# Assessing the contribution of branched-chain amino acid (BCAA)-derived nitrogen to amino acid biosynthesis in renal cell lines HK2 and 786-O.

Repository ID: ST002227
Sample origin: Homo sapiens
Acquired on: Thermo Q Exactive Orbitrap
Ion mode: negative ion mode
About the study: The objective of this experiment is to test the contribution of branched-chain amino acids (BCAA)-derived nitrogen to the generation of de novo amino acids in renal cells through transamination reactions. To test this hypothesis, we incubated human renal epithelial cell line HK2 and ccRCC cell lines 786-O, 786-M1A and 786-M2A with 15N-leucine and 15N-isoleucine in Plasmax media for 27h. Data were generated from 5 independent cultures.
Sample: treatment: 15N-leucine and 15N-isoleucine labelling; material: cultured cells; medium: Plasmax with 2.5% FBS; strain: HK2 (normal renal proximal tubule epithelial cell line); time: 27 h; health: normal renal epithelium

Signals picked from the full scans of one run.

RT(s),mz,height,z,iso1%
9,107.934,2.7e5,-,-
9,125.900,1.4e5,-,-
11,138.019,5.9e5,-,-
11,154.942,6.7e4,-,-
13,90.971,2.8e5,-,-
15,125.900,1.7e5,-,-
18,105.936,6.6e5,-,-
18,84.009,3.4e5,-,-
19,107.934,3.3e5,-,-
19,125.900,1.7e5,-,-
19,337.905,5.9e4,-,-
24,138.019,5.9e5,-,-
24,123.902,5.1e5,-,-
27,125.899,1.6e5,-,-
28,146.965,8.3e5,-,-
31,125.900,1.9e5,-,-
31,219.185,8.4e4,-,-
32,249.781,7.2e4,-,-
33,146.965,7.9e5,-,-
33,141.923,1.2e5,-,-
35,105.936,6.7e5,-,-
36,138.019,6.5e5,-,-
36,95.980,2.4e5,-,-
36,205.832,1.9e5,-,-
36,94.993,5.8e4,-,-
37,107.934,3.4e5,-,-
40,146.965,7.7e5,-,-
40,80.917,1.3e5,-,-
44,84.009,3.4e5,-,-
44,158.851,5.9e4,-,-
48,105.936,7.1e5,-,-
48,138.019,6.2e5,-,-
48,123.902,5.9e5,-,-
48,144.975,3.4e5,-,-
49,103.999,4.3e5,-,-
49,194.868,3.5e5,-,-
49,76.970,1.7e5,-,-
49,216.830,9.5e4,-,-
50,125.900,2.0e5,-,-
50,219.166,6.9e4,-,-
50,332.858,5.3e4,-,-
54,224.762,5.8e4,-,-
59,90.971,2.8e5,-,-
61,146.965,7.5e5,-,-
61,84.009,3.4e5,-,-
63,138.019,6.6e5,-,-
66,103.999,4.5e5,-,-
66,90.971,2.6e5,-,-
66,233.923,8.8e4,-,-
67,214.832,2.4e5,-,-
68,85.029,1.8e5,-,-
68,219.186,8.7e4,-,-
68,207.829,8.0e4,-,-
70,146.965,7.5e5,-,-
72,105.936,7.1e5,-,-
72,154.947,5.5e5,-,-
72,232.924,5.3e5,-,-
72,107.934,3.2e5,-,-
72,80.917,1.5e5,-,-
72,310.901,7.6e4,-,-
72,160.849,7.1e4,-,-
72,155.946,6.1e4,-,-
72,234.921,5.6e4,-,-
73,258.781,5.7e4,-,-
76,170.996,3.7e5,-,-
77,222.764,8.5e4,-,-
79,212.834,2.0e5,-,-
79,273.126,1.8e5,2,30
81,745.501,3.7e5,-,-
81,219.166,1.0e5,-,-
81,465.303,9.3e4,-,-
81,661.437,6.6e4,-,-
81,411.089,6.3e4,-,-
83,421.225,7.0e5,1,23
83,732.480,2.3e5,1,45
83,219.170,1.9e5,-,-
83,353.199,1.5e5,-,-
83,489.276,1.3e5,1,31
83,397.225,1.0e5,-,-
83,299.131,1.0e5,-,-
83,719.485,7.4e4,-,-
83,441.251,5.7e4,-,-
84,311.168,8.6e5,1,17
84,325.183,6.5e5,1,25
84,535.281,6.5e5,1,34
84,433.139,3.3e5,1,28
84,339.199,2.1e5,1,23
84,388.252,1.4e5,-,-
84,434.236,9.1e4,-,-
84,718.416,8.7e4,-,-
84,355.249,7.1e4,-,-
84,365.341,5.4e4,-,-
85,722.512,8.7e5,1,47
85,297.243,3.8e5,1,17
85,720.496,3.7e5,1,50
85,740.522,3.6e5,1,49
85,297.152,3.3e5,-,-
85,700.527,2.8e5,1,45
85,449.134,2.6e5,1,28
85,738.506,2.2e5,1,46
85,688.491,2.2e5,1,43
85,726.543,2.1e5,1,47
85,354.246,1.3e5,-,-
85,736.490,1.1e5,-,-
85,309.279,1.0e5,-,-
85,328.230,1.0e5,-,-
85,341.269,8.9e4,-,-
85,389.254,7.7e4,-,-
85,303.232,7.1e4,-,-
85,251.147,6.9e4,-,-
85,291.199,6.4e4,-,-
85,409.310,5.6e4,-,-
86,716.522,8.0e5,1,42
86,313.078,5.7e5,1,15
86,209.085,5.4e5,-,-
86,599.357,3.1e5,1,42
86,269.130,2.7e5,-,-
86,671.416,2.6e5,1,38
86,509.287,2.1e5,1,29
86,271.227,2.1e5,-,-
86,141.923,1.7e5,-,-
86,313.238,1.7e5,-,-
86,687.410,1.7e5,1,55
86,698.512,1.5e5,-,-
86,653.405,1.4e5,1,50
86,407.148,1.4e5,-,-
86,337.053,1.3e5,-,-
86,269.248,1.3e5,-,-
86,240.058,1.2e5,-,-
86,728.522,1.2e5,1,43
86,329.233,1.1e5,-,-
86,327.232,1.0e5,-,-
86,285.206,9.9e4,-,-
86,345.227,9.7e4,-,-
86,672.496,9.6e4,-,-
86,323.128,9.5e4,-,-
86,136.863,8.4e4,-,-
86,301.201,7.8e4,-,-
86,712.490,7.1e4,-,-
86,669.400,6.8e4,-,-
86,377.138,6.6e4,-,-
86,685.394,6.4e4,-,-
86,225.222,6.3e4,-,-
86,390.134,6.0e4,-,-
88,349.144,8.0e5,1,28
88,277.144,7.0e5,1,16
88,251.095,6.5e5,1,11
88,227.201,5.0e5,1,16
88,420.144,4.6e5,1,28
88,379.154,3.7e5,1,26
88,132.867,3.2e5,-,-
88,363.159,2.6e5,1,29
88,299.258,2.6e5,1,21
88,127.897,2.4e5,-,-
88,699.494,2.1e5,1,51
88,671.464,2.0e5,1,44
88,134.864,1.9e5,-,-
88,373.143,1.9e5,-,-
88,698.556,1.8e5,1,57
88,389.138,1.6e5,-,-
88,257.175,1.6e5,-,-
88,253.216,1.5e5,-,-
88,241.216,1.5e5,-,-
88,284.222,1.4e5,-,-
88,645.448,1.4e5,1,48
88,269.211,1.3e5,-,-
88,418.128,1.3e5,-,-
88,393.134,1.3e5,-,-
88,239.129,1.3e5,-,-
88,241.086,1.3e5,-,-
88,391.153,1.2e5,-,-
88,686.475,9.1e4,-,-
88,195.138,9.1e4,-,-
88,311.222,8.7e4,-,-
88,325.144,8.0e4,-,-
88,223.797,7.8e4,-,-
88,536.503,7.5e4,-,-
88,279.232,7.4e4,-,-
88,285.133,7.4e4,-,-
88,267.232,6.9e4,-,-
88,363.123,6.8e4,-,-
88,312.075,6.2e4,-,-
88,291.078,5.7e4,-,-
88,307.154,5.7e4,-,-
88,373.259,5.3e4,-,-
89,357.149,6.2e5,1,24
89,199.170,5.4e5,1,15
89,309.170,3.7e5,1,18
89,402.133,3.7e5,1,32
89,673.479,2.6e5,1,48
89,114.936,2.6e5,-,-
89,244.137,2.1e5,-,-
89,277.180,1.8e5,-,-
89,241.056,9.1e4,-,-
89,311.128,9.1e4,-,-
89,236.105,8.1e4,-,-
89,295.154,7.6e4,-,-
89,386.139,7.2e4,-,-
89,241.144,7.1e4,-,-
89,347.128,6.7e4,-,-
